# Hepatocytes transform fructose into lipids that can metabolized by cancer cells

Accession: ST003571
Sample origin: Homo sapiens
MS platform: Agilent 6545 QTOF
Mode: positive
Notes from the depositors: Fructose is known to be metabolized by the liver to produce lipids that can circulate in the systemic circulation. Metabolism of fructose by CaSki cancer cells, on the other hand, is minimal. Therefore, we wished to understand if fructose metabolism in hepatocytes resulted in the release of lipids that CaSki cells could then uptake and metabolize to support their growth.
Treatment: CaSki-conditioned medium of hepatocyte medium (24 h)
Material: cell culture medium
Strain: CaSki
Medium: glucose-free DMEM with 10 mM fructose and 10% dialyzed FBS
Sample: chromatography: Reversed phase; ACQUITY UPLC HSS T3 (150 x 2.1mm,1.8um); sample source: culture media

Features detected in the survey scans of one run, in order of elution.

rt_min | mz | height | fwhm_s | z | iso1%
8.34 | 616.5 | 3.2e2 | 13 | - | -
8.38 | 711.5 | 4.1e2 | 6 | - | -
8.39 | 632.8 | 3.1e2 | 9 | - | -
8.39 | 610.8 | 3.1e2 | 12 | - | -
8.39 | 712.0 | 3.0e2 | 4 | - | -
8.40 | 660.7 | 4.3e2 | 13 | - | -
8.40 | 634.5 | 3.0e2 | 4 | - | -
8.41 | 528.4 | 3.4e2 | 13 | - | -
8.42 | 257.3 | 3.5e2 | 10 | - | -
8.44 | 689.5 | 5.8e2 | 7 | - | -
8.53 | 667.5 | 5.5e2 | 9 | - | -
8.53 | 484.4 | 3.7e2 | 30 | - | -
8.53 | 632.8 | 3.4e2 | 7 | - | -
8.54 | 668.0 | 4.7e2 | 5 | - | -
8.54 | 257.3 | 3.3e2 | 6 | - | -
8.54 | 572.4 | 3.1e2 | 9 | - | -
8.55 | 1012.7 | 3.3e2 | 24 | - | -
8.55 | 1188.7 | 3.2e2 | 6 | - | -
8.63 | 646.0 | 5.0e2 | 7 | - | -
8.63 | 892.5 | 3.0e2 | 16 | - | -
8.63 | 214.9 | 4.1e2 | 12 | - | -
8.64 | 412.9 | 4.1e2 | 71 | - | -
8.70 | 660.8 | 4.8e2 | 11 | - | -
8.71 | 624.0 | 5.9e2 | 7 | - | -
8.72 | 572.4 | 4.1e2 | 9 | - | -
8.73 | 398.4 | 4.2e2 | 19 | - | -
8.73 | 632.8 | 2.8e2 | 10 | - | -
8.74 | 265.3 | 2.5e2 | 6 | - | -
8.75 | 528.4 | 3.9e2 | 16 | - | -
8.78 | 601.9 | 6.3e2 | 6 | - | -
8.78 | 236.9 | 2.5e2 | 3 | - | -
8.78 | 820.5 | 2.4e2 | 4 | - | -
8.80 | 326.3 | 5.3e2 | 7 | - | -
8.80 | 528.4 | 3.3e2 | 2 | - | -
8.83 | 610.8 | 4.0e2 | 27 | - | -
8.83 | 672.4 | 2.4e2 | 3 | - | -
8.84 | 257.3 | 3.8e2 | 23 | - | -
8.85 | 456.8 | 4.1e2 | 2 | - | -
8.85 | 214.9 | 3.7e2 | 11 | - | -
8.87 | 276.3 | 4.2e2 | 10 | - | -
8.87 | 425.3 | 4.0e2 | 2 | - | -
8.88 | 579.9 | 5.0e2 | 6 | - | -
8.89 | 210.2 | 4.9e2 | 5 | - | -
8.89 | 660.7 | 4.0e2 | 13 | - | -
8.89 | 1166.7 | 3.0e2 | 17 | - | -
8.89 | 224.9 | 2.8e2 | 2 | - | -
8.90 | 748.8 | 6.5e2 | 2 | - | -
8.90 | 229.2 | 5.6e2 | 6 | - | -
8.90 | 227.2 | 5.5e2 | 6 | - | -
8.90 | 616.5 | 3.3e2 | 13 | - | -
8.91 | 266.2 | 5.2e2 | 7 | - | -
8.91 | 173.1 | 3.1e2 | 6 | - | -
8.92 | 804.5 | 4.0e2 | 53 | - | -
8.92 | 892.5 | 3.2e2 | 7 | - | -
8.92 | 209.2 | 5.2e2 | 5 | - | -
8.92 | 270.2 | 3.4e2 | 3 | - | -
8.92 | 572.4 | 3.2e2 | 2 | - | -
8.92 | 456.8 | 3.0e2 | 3 | - | -
8.94 | 371.1 | 4.6e2 | 4 | - | -
8.94 | 165.2 | 3.5e2 | 5 | - | -
8.95 | 198.2 | 5.0e2 | 6 | - | -
8.96 | 557.4 | 5.7e2 | 8 | - | -
8.97 | 632.8 | 3.1e2 | 5 | - | -
8.98 | 1012.7 | 2.9e2 | 11 | - | -
8.99 | 572.4 | 3.3e2 | 6 | - | -
9.00 | 528.4 | 3.5e2 | 10 | - | -
9.02 | 597.4 | 3.2e2 | 4 | - | -
9.02 | 616.5 | 2.6e2 | 5 | - | -
9.03 | 716.4 | 3.6e2 | 53 | - | -
9.04 | 892.5 | 3.1e2 | 4 | - | -
9.07 | 456.8 | 4.6e2 | 5 | - | -
9.07 | 574.4 | 3.6e2 | 5 | - | -
9.08 | 214.9 | 3.6e2 | 20 | - | -
9.10 | 434.8 | 3.9e2 | 38 | - | -
9.17 | 892.5 | 2.6e2 | 5 | - | -
9.17 | 616.5 | 2.6e2 | 4 | - | -
9.19 | 908.6 | 3.2e2 | 6 | - | -
9.20 | 513.4 | 4.6e2 | 7 | - | -
9.20 | 257.3 | 2.8e2 | 7 | - | -
9.21 | 610.8 | 3.9e2 | 24 | - | -
9.21 | 484.4 | 3.3e2 | 5 | - | -
9.21 | 456.8 | 3.2e2 | 12 | - | -
9.23 | 1012.7 | 3.9e2 | 10 | - | -
9.23 | 660.5 | 3.3e2 | 6 | - | -
9.24 | 1122.7 | 3.8e2 | 9 | - | -
9.25 | 491.4 | 3.9e2 | 4 | - | -
9.25 | 936.6 | 2.5e2 | 3 | - | -
9.26 | 748.8 | 6.3e2 | 5 | - | -
9.27 | 236.9 | 3.8e2 | 4 | - | -
9.27 | 672.4 | 2.8e2 | 8 | - | -
9.28 | 491.4 | 4.6e2 | 3 | - | -
9.28 | 660.8 | 4.5e2 | 32 | - | -
9.28 | 572.4 | 4.0e2 | 4 | - | -
9.28 | 632.8 | 3.2e2 | 6 | - | -
9.30 | 804.5 | 3.6e2 | 21 | - | -
9.33 | 836.8 | 4.8e2 | 133 | - | -
9.33 | 265.3 | 3.3e2 | 3 | - | -
9.36 | 920.7 | 3.9e2 | 5 | - | -
9.37 | 748.8 | 6.4e2 | 5 | - | -
9.37 | 572.4 | 3.7e2 | 8 | - | -
9.37 | 1122.7 | 2.6e2 | 4 | - | -
9.38 | 224.9 | 3.0e2 | 4 | - | -
9.38 | 528.4 | 2.9e2 | 7 | - | -
9.39 | 434.8 | 4.3e2 | 20 | - | -
9.39 | 672.4 | 3.5e2 | 3 | - | -
9.39 | 1034.7 | 2.8e2 | 4 | - | -
9.40 | 808.8 | 2.6e2 | 3 | - | -
9.41 | 814.8 | 6.0e2 | 281 | - | -
9.42 | 390.9 | 2.8e2 | 4 | - | -
9.43 | 431.4 | 6.0e2 | 5 | - | -
9.43 | 924.8 | 3.9e2 | 31 | - | -
9.44 | 181.2 | 5.5e2 | 7 | - | -
9.44 | 362.3 | 3.3e2 | 3 | - | -
9.45 | 682.8 | 3.9e2 | 6 | - | -
9.45 | 858.7 | 3.5e2 | 9 | - | -
9.46 | 459.4 | 3.6e2 | 4 | - | -
9.46 | 704.5 | 3.3e2 | 10 | - | -
9.46 | 876.7 | 2.9e2 | 6 | - | -
9.46 | 1144.7 | 2.7e2 | 2 | - | -
9.46 | 334.3 | 5.4e2 | 7 | - | -
9.46 | 257.3 | 5.1e2 | 4 | - | -
9.46 | 1012.7 | 3.4e2 | 11 | - | -
9.47 | 226.2 | 6.5e2 | 7 | - | -
9.47 | 227.2 | 5.3e2 | 6 | - | -
9.47 | 209.2 | 4.5e2 | 6 | - | -
9.47 | 660.7 | 4.2e2 | 3 | - | -
9.48 | 453.2 | 4.9e2 | 4 | - | -
9.49 | 540.3 | 6.2e2 | 7 | - | -
9.49 | 892.5 | 4.4e2 | 21 | - | -
9.51 | 748.8 | 5.8e2 | 4 | - | -
9.53 | 660.6 | 4.7e2 | 14 | - | -
9.56 | 616.5 | 2.9e2 | 3 | - | -
9.57 | 724.4 | 6.0e2 | 5 | - | -
9.58 | 1166.7 | 3.2e2 | 3 | - | -
9.58 | 682.8 | 3.0e2 | 10 | - | -
9.60 | 572.4 | 3.3e2 | 11 | - | -
9.60 | 832.6 | 4.5e2 | 4 | - | -
9.60 | 716.4 | 3.3e2 | 7 | - | -
9.60 | 672.4 | 2.7e2 | 4 | - | -
9.61 | 748.8 | 6.5e2 | 8 | - | -
9.61 | 263.3 | 3.3e2 | 6 | - | -
9.62 | 456.8 | 5.0e2 | 5 | - | -
9.62 | 257.3 | 3.4e2 | 16 | - | -
9.62 | 1122.7 | 2.9e2 | 6 | - | -
9.63 | 434.8 | 4.1e2 | 26 | - | -
9.65 | 632.8 | 3.7e2 | 7 | - | -
9.65 | 748.8 | 6.1e2 | 9 | - | -
9.66 | 704.5 | 3.3e2 | 3 | - | -
9.66 | 864.5 | 2.3e2 | 2 | - | -
9.71 | 792.8 | 6.2e2 | 3 | - | -
9.72 | 788.6 | 4.5e2 | 6 | - | -
9.72 | 334.3 | 3.6e2 | 3 | - | -
9.75 | 704.5 | 3.8e2 | 3 | - | -
9.75 | 528.4 | 3.5e2 | 17 | - | -
9.75 | 792.8 | 6.2e2 | 5 | - | -
9.76 | 540.3 | 3.9e2 | 3 | - | -
9.76 | 659.4 | 3.8e2 | 6 | - | -
9.76 | 637.4 | 3.6e2 | 4 | - | -
9.77 | 484.4 | 4.0e2 | 13 | - | -
9.79 | 716.4 | 3.5e2 | 13 | - | -
9.80 | 738.4 | 5.5e2 | 6 | - | -
9.80 | 725.4 | 4.1e2 | 5 | - | -
9.80 | 1034.7 | 2.5e2 | 5 | - | -
9.81 | 408.3 | 2.7e2 | 2 | - | -
9.82 | 703.5 | 4.0e2 | 15 | - | -
9.82 | 682.0 | 2.9e2 | 6 | - | -
9.83 | 637.4 | 3.8e2 | 3 | - | -
9.83 | 704.0 | 3.2e2 | 5 | - | -
9.84 | 748.8 | 5.9e2 | 3 | - | -
9.84 | 726.8 | 3.2e2 | 2 | - | -
9.84 | 858.7 | 2.5e2 | 7 | - | -
9.85 | 672.4 | 2.7e2 | 8 | - | -
9.86 | 744.5 | 3.5e2 | 4 | - | -
9.86 | 610.8 | 3.2e2 | 16 | - | -
9.87 | 725.5 | 3.1e2 | 5 | - | -
9.88 | 681.5 | 5.5e2 | 15 | - | -
9.88 | 412.9 | 4.2e2 | 82 | - | -
9.89 | 792.7 | 6.5e2 | 3 | - | -
9.89 | 563.6 | 2.8e2 | 3 | - | -
9.91 | 804.5 | 4.2e2 | 43 | - | -
9.92 | 572.4 | 3.0e2 | 6 | - | -
9.94 | 1166.7 | 3.8e2 | 7 | - | -
9.94 | 408.3 | 3.4e2 | 10 | - | -
9.94 | 632.8 | 2.8e2 | 7 | - | -
9.94 | 528.4 | 3.1e2 | 9 | - | -
9.95 | 892.5 | 3.8e2 | 21 | - | -
9.96 | 654.8 | 3.4e2 | 5 | - | -
9.96 | 563.6 | 3.0e2 | 2 | - | -
9.97 | 484.4 | 3.5e2 | 11 | - | -
9.97 | 257.3 | 2.9e2 | 3 | - | -
9.98 | 748.8 | 5.4e2 | 3 | - | -
9.98 | 593.4 | 4.5e2 | 12 | - | -
9.98 | 236.9 | 3.4e2 | 9 | - | -
9.99 | 848.5 | 3.7e2 | 27 | - | -
9.99 | 700.5 | 3.1e2 | 4 | - | -
10.03 | 1144.7 | 3.1e2 | 5 | - | -
10.07 | 792.8 | 6.0e2 | 7 | - | -
10.07 | 660.0 | 4.3e2 | 30 | - | -
10.08 | 726.8 | 3.4e2 | 8 | - | -
10.09 | 704.5 | 3.4e2 | 12 | - | -
10.10 | 748.8 | 5.9e2 | 4 | - | -
10.10 | 791.6 | 5.7e2 | 3 | - | -
10.11 | 792.1 | 4.5e2 | 4 | - | -
10.11 | 593.9 | 2.9e2 | 7 | - | -
10.11 | 610.8 | 2.7e2 | 4 | - | -
10.12 | 792.8 | 6.5e2 | 4 | - | -
10.14 | 440.4 | 3.3e2 | 7 | - | -
10.14 | 571.4 | 3.3e2 | 2 | - | -
10.16 | 563.6 | 5.7e2 | 11 | - | -
10.16 | 924.8 | 4.1e2 | 15 | - | -
10.19 | 265.3 | 4.6e2 | 8 | - | -
10.19 | 770.1 | 4.0e2 | 5 | - | -
10.19 | 892.5 | 3.5e2 | 2 | - | -
10.19 | 228.2 | 5.2e2 | 9 | - | -
10.20 | 458.4 | 3.7e2 | 7 | - | -
10.21 | 302.2 | 4.4e2 | 6 | - | -
10.21 | 250.2 | 3.0e2 | 2 | - | -
10.22 | 456.8 | 3.7e2 | 29 | - | -
10.22 | 224.9 | 3.6e2 | 15 | - | -
10.23 | 306.3 | 6.4e2 | 6 | - | -
10.23 | 792.8 | 6.3e2 | 3 | - | -
10.23 | 301.2 | 4.7e2 | 7 | - | -
10.23 | 214.9 | 4.2e2 | 15 | - | -
10.23 | 564.6 | 3.3e2 | 4 | - | -
10.23 | 1166.7 | 2.8e2 | 4 | - | -
10.23 | 808.8 | 2.8e2 | 3 | - | -
10.23 | 858.7 | 4.1e2 | 40 | - | -
10.23 | 523.3 | 3.7e2 | 5 | - | -
10.24 | 748.8 | 6.2e2 | 12 | - | -
10.24 | 305.3 | 4.4e2 | 5 | - | -
10.25 | 281.3 | 4.3e2 | 7 | - | -
10.25 | 565.6 | 4.0e2 | 5 | - | -
10.26 | 748.0 | 5.9e2 | 9 | - | -
10.26 | 236.9 | 4.5e2 | 14 | - | -
10.26 | 528.4 | 3.8e2 | 21 | - | -
10.26 | 892.5 | 2.9e2 | 2 | - | -
10.27 | 632.8 | 3.4e2 | 17 | - | -
10.29 | 748.6 | 5.4e2 | 12 | - | -
10.29 | 610.8 | 3.5e2 | 16 | - | -
10.30 | 484.4 | 2.8e2 | 5 | - | -
10.31 | 1012.7 | 3.7e2 | 53 | - | -
10.32 | 473.4 | 4.2e2 | 40 | - | -
10.32 | 616.0 | 4.1e2 | 12 | - | -
10.33 | 716.4 | 4.3e2 | 18 | - | -
10.34 | 892.5 | 3.0e2 | 5 | - | -
10.37 | 632.8 | 3.0e2 | 7 | - | -
10.38 | 864.5 | 2.8e2 | 4 | - | -
10.38 | 571.9 | 3.3e2 | 11 | - | -
10.39 | 376.3 | 6.0e2 | 6 | - | -
10.39 | 672.4 | 3.3e2 | 11 | - | -
10.41 | 660.0 | 5.8e2 | 9 | - | -
10.42 | 748.7 | 5.3e2 | 4 | - | -
10.42 | 527.4 | 4.9e2 | 9 | - | -
10.43 | 1144.7 | 2.7e2 | 3 | - | -
10.43 | 726.8 | 2.7e2 | 8 | - | -
10.44 | 748.8 | 4.8e2 | 7 | - | -
10.49 | 593.9 | 3.7e2 | 4 | - | -
10.49 | 610.8 | 2.6e2 | 5 | - | -
10.52 | 632.8 | 3.0e2 | 5 | - | -
10.53 | 682.5 | 6.0e2 | 6 | - | -
10.53 | 571.9 | 3.0e2 | 3 | - | -
10.55 | 792.8 | 5.4e2 | 9 | - | -
10.55 | 236.9 | 3.2e2 | 5 | - | -
10.56 | 591.6 | 5.1e2 | 7 | - | -
10.56 | 224.9 | 3.0e2 | 6 | - | -
10.57 | 619.6 | 6.3e2 | 6 | - | -
10.57 | 725.5 | 3.3e2 | 5 | - | -
10.60 | 1034.7 | 3.1e2 | 3 | - | -
10.62 | 456.8 | 3.5e2 | 4 | - | -
10.62 | 1012.7 | 3.2e2 | 7 | - | -
10.63 | 748.8 | 5.3e2 | 4 | - | -
10.63 | 726.0 | 2.5e2 | 4 | - | -
10.64 | 654.8 | 2.8e2 | 6 | - | -
10.66 | 236.9 | 3.4e2 | 4 | - | -
10.66 | 610.8 | 3.3e2 | 5 | - | -
10.67 | 224.9 | 3.7e2 | 4 | - | -
10.67 | 484.4 | 3.8e2 | 28 | - | -
10.68 | 632.8 | 2.8e2 | 4 | - | -
10.70 | 383.4 | 3.2e2 | 5 | - | -
10.72 | 725.5 | 3.4e2 | 4 | - | -
10.73 | 892.5 | 3.6e2 | 18 | - | -
10.78 | 224.9 | 3.3e2 | 5 | - | -
10.79 | 654.8 | 3.4e2 | 6 | - | -
10.79 | 936.6 | 3.3e2 | 5 | - | -
10.80 | 880.7 | 3.2e2 | 10 | - | -
10.81 | 456.8 | 3.8e2 | 9 | - | -
10.82 | 716.4 | 3.7e2 | 20 | - | -
10.82 | 214.9 | 2.5e2 | 4 | - | -
10.83 | 505.4 | 4.2e2 | 24 | - | -
10.87 | 682.8 | 3.9e2 | 11 | - | -
10.88 | 214.9 | 3.0e2 | 11 | - | -
10.90 | 1168.9 | 3.0e2 | 3 | - | -
10.91 | 725.5 | 3.9e2 | 8 | - | -
10.93 | 654.8 | 3.1e2 | 3 | - | -
10.93 | 992.7 | 2.8e2 | 5 | - | -
10.95 | 1034.7 | 3.0e2 | 7 | - | -
10.96 | 632.8 | 3.4e2 | 10 | - | -
10.96 | 904.7 | 3.1e2 | 10 | - | -
10.96 | 748.8 | 4.3e2 | 6 | - | -
10.96 | 610.8 | 3.6e2 | 8 | - | -
10.97 | 1144.7 | 2.9e2 | 5 | - | -
10.98 | 858.7 | 3.5e2 | 18 | - | -
10.98 | 892.5 | 3.1e2 | 6 | - | -
10.99 | 682.0 | 4.0e2 | 8 | - | -
10.99 | 1124.8 | 3.7e2 | 5 | - | -
10.99 | 484.4 | 3.1e2 | 7 | - | -
11.01 | 820.5 | 2.6e2 | 3 | - | -
11.01 | 848.5 | 4.0e2 | 40 | - | -
11.01 | 716.4 | 3.7e2 | 7 | - | -
11.02 | 748.8 | 5.0e2 | 2 | - | -
11.03 | 704.0 | 3.0e2 | 4 | - | -
11.04 | 682.8 | 4.5e2 | 13 | - | -
11.06 | 748.8 | 4.7e2 | 7 | - | -
11.06 | 236.9 | 3.4e2 | 24 | - | -
11.08 | 1080.8 | 4.2e2 | 6 | - | -
11.08 | 505.4 | 4.2e2 | 4 | - | -
11.08 | 358.3 | 3.6e2 | 3 | - | -
11.09 | 319.3 | 4.5e2 | 7 | - | -
11.12 | 456.8 | 3.8e2 | 23 | - | -
11.16 | 630.2 | 3.6e2 | 3 | - | -
11.16 | 1034.7 | 2.9e2 | 7 | - | -
11.18 | 654.8 | 3.6e2 | 6 | - | -
11.19 | 792.8 | 5.0e2 | 4 | - | -
11.20 | 748.8 | 4.5e2 | 3 | - | -
11.20 | 1012.7 | 3.2e2 | 5 | - | -
11.20 | 904.7 | 2.7e2 | 5 | - | -
11.21 | 1036.8 | 4.8e2 | 9 | 1 | 73
11.21 | 703.5 | 2.8e2 | 4 | - | -
11.23 | 214.9 | 3.9e2 | 7 | - | -
11.24 | 368.4 | 3.5e2 | 8 | - | -
11.25 | 792.8 | 5.4e2 | 5 | - | -
11.25 | 484.4 | 4.8e2 | 6 | - | -
11.25 | 528.4 | 4.3e2 | 87 | - | -
11.25 | 748.7 | 4.1e2 | 11 | - | -
11.27 | 434.8 | 4.6e2 | 84 | - | -
11.27 | 848.5 | 3.7e2 | 15 | - | -
11.27 | 440.4 | 3.4e2 | 7 | - | -
11.28 | 990.7 | 3.7e2 | 24 | - | -
11.30 | 660.8 | 6.2e2 | 110 | - | -
11.30 | 632.8 | 3.4e2 | 14 | - | -
11.31 | 892.5 | 3.2e2 | 9 | - | -
11.33 | 1034.7 | 2.8e2 | 3 | - | -
11.35 | 836.8 | 4.9e2 | 139 | - | -
11.35 | 748.8 | 4.3e2 | 11 | - | -
11.35 | 484.4 | 4.2e2 | 32 | - | -
11.36 | 681.5 | 3.1e2 | 7 | - | -
11.37 | 816.6 | 3.2e2 | 27 | - | -
11.38 | 660.0 | 3.1e2 | 7 | - | -
11.41 | 792.8 | 6.4e2 | 11 | - | -
11.41 | 946.8 | 2.6e2 | 6 | - | -
11.44 | 892.5 | 3.1e2 | 3 | - | -
11.46 | 236.9 | 3.9e2 | 10 | - | -
11.47 | 616.0 | 3.8e2 | 11 | - | -
11.47 | 456.8 | 3.7e2 | 20 | - | -
11.47 | 440.4 | 3.6e2 | 6 | - | -
11.48 | 654.8 | 2.6e2 | 2 | - | -
11.51 | 632.8 | 3.0e2 | 4 | - | -
11.54 | 440.5 | 3.7e2 | 5 | - | -
11.55 | 748.8 | 3.8e2 | 6 | - | -
11.57 | 461.4 | 5.1e2 | 7 | - | -
11.58 | 858.7 | 3.7e2 | 35 | - | -
11.59 | 492.4 | 5.9e2 | 7 | - | -
11.59 | 392.3 | 4.0e2 | 5 | - | -
11.59 | 948.7 | 2.9e2 | 5 | - | -
11.59 | 1012.7 | 2.9e2 | 6 | - | -
11.63 | 214.9 | 2.8e2 | 3 | - | -
11.64 | 610.8 | 2.8e2 | 2 | - | -
11.65 | 990.7 | 3.3e2 | 3 | - | -
11.65 | 549.9 | 3.0e2 | 5 | - | -
11.65 | 772.6 | 2.8e2 | 9 | - | -
11.66 | 748.8 | 3.4e2 | 6 | - | -
11.68 | 892.5 | 3.1e2 | 3 | - | -
11.69 | 792.8 | 5.3e2 | 15 | - | -
11.69 | 654.8 | 3.2e2 | 6 | - | -
11.70 | 858.7 | 4.1e2 | 42 | - | -
11.70 | 483.4 | 3.4e2 | 5 | - | -
11.71 | 324.3 | 5.1e2 | 7 | - | -
11.71 | 505.4 | 3.6e2 | 6 | - | -
11.72 | 704.5 | 3.7e2 | 11 | - | -
11.73 | 214.9 | 2.8e2 | 3 | - | -
11.74 | 412.9 | 3.0e2 | 3 | - | -
11.75 | 434.8 | 4.0e2 | 15 | - | -
11.75 | 948.7 | 2.8e2 | 8 | - | -
11.77 | 990.7 | 3.1e2 | 3 | - | -
11.79 | 1034.7 | 2.7e2 | 3 | - | -
11.79 | 892.5 | 3.3e2 | 9 | - | -
11.79 | 413.3 | 2.9e2 | 5 | - | -
11.81 | 456.8 | 4.4e2 | 18 | - | -
11.82 | 473.4 | 6.1e2 | 8 | - | -
11.82 | 536.4 | 5.9e2 | 5 | - | -
11.82 | 286.9 | 2.9e2 | 10 | - | -
11.83 | 716.4 | 3.5e2 | 29 | - | -
11.84 | 792.8 | 5.9e2 | 7 | - | -
11.84 | 748.8 | 3.4e2 | 9 | - | -
11.85 | 848.5 | 4.3e2 | 45 | - | -
11.85 | 354.3 | 3.5e2 | 3 | - | -
11.86 | 660.5 | 3.6e2 | 21 | - | -
11.86 | 214.9 | 2.9e2 | 5 | - | -
11.88 | 748.7 | 3.3e2 | 6 | - | -
11.88 | 654.8 | 3.2e2 | 8 | - | -
